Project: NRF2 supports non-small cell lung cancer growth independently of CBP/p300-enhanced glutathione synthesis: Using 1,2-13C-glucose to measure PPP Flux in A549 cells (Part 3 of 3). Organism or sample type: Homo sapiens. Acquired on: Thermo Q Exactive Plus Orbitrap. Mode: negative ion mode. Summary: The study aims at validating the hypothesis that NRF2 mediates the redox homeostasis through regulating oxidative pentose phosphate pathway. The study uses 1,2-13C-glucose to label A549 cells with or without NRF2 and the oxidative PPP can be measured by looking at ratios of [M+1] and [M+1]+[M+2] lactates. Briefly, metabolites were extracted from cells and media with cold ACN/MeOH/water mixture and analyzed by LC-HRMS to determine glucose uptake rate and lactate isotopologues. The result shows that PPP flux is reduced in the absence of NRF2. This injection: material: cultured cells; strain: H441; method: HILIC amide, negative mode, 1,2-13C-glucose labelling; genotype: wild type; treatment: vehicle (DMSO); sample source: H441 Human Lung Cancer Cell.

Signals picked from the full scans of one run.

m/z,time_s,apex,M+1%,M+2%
268.916,289,3.5e5,-,-
141.022,289,3.4e5,-,-
196.074,289,4.7e5,-,-
252.952,289,4.7e5,-,-
117.018,290,1.2e6,-,-
307.115,290,1.0e6,13,-
132.963,290,9.2e5,-,-
133.008,290,8.9e5,-,-
197.894,290,7.4e5,19,-
145.013,290,7.4e5,-,-
232.046,290,4.9e5,-,-
475.088,290,3.5e5,-,-
326.980,290,3.4e5,-,-
235.056,290,4.5e6,13,16
210.991,290,3.6e6,6,-
89.023,290,3.4e6,-,-
114.055,290,2.8e6,-,-
256.907,290,2.7e6,-,-
198.999,290,1.3e6,-,-
310.957,290,1.3e6,-,-
393.046,290,4.8e5,-,-
229.083,290,3.7e5,-,-
173.036,290,3.7e5,-,-
255.900,290,3.5e5,-,-
567.126,290,3.5e5,-,-
234.053,290,3.4e5,-,-
136.963,290,3.4e5,-,-
141.010,290,3.3e5,-,-
359.006,290,3.2e5,-,-
254.900,290,3.1e6,-,-
312.964,290,2.1e6,-,-
303.083,290,2.1e6,15,14
325.035,290,1.2e6,-,-
314.971,290,8.6e5,-,-
82.953,290,7.2e5,-,-
265.043,290,6.6e5,-,-
487.100,290,4.5e5,39,-
138.970,290,4.3e5,-,-
391.039,290,3.8e5,-,-
225.008,290,1.5e6,-,-
117.009,290,9.9e5,-,-
340.968,290,6.5e5,-,-
154.061,290,6.0e5,-,-
251.020,290,4.3e5,-,-
344.981,290,3.7e5,-,-
419.018,290,3.4e5,-,-
284.911,291,9.2e5,-,-
342.975,291,9.2e5,-,-
286.918,291,7.2e5,-,-
547.122,291,6.4e5,25,-
112.984,291,5.2e5,-,-
432.985,291,4.0e5,-,-
491.049,291,3.3e5,-,-
324.964,291,2.9e6,7,-
155.001,291,2.8e6,-,-
322.958,291,1.7e6,10,-
326.971,291,1.2e6,-,-
178.884,291,1.1e6,-,-
503.048,291,4.8e5,-,-
489.042,291,3.5e5,-,-
415.063,291,3.4e5,-,-
194.905,291,3.3e5,-,-
372.985,291,3.2e5,-,-
336.964,292,3.7e6,10,-
266.900,292,3.0e6,-,-
334.958,292,2.6e6,13,-
268.907,292,2.4e6,-,-
354.975,292,1.7e6,-,-
338.971,292,1.5e6,-,-
352.968,292,1.1e6,-,-
148.964,292,9.1e5,-,-
150.970,292,7.1e5,-,-
356.981,292,6.5e5,-,-
501.042,292,4.4e5,-,-
267.900,292,3.8e5,-,-
201.051,292,3.6e5,-,-
125.899,292,3.4e5,-,-
88.987,292,3.3e6,-,-
246.062,292,3.6e5,-,-
244.952,292,3.5e5,-,-
246.959,292,3.1e5,-,-
252.942,292,4.9e6,6,5
282.953,292,4.8e6,6,3
254.949,292,4.5e6,-,-
284.960,292,3.6e6,-,-
457.051,292,4.7e5,-,-
431.027,292,4.3e5,-,-
459.057,292,4.2e5,-,-
225.003,292,1.9e6,10,-
289.068,293,4.4e6,9,3
571.068,293,4.2e6,33,20
261.020,293,2.8e6,8,9
566.051,293,1.6e6,-,-
565.048,293,1.6e6,-,-
589.037,293,9.9e5,46,-
271.046,293,7.1e5,-,-
79.956,293,6.7e5,-,-
591.043,293,5.6e5,51,-
178.921,293,3.9e5,-,-
448.063,293,3.2e5,-,-
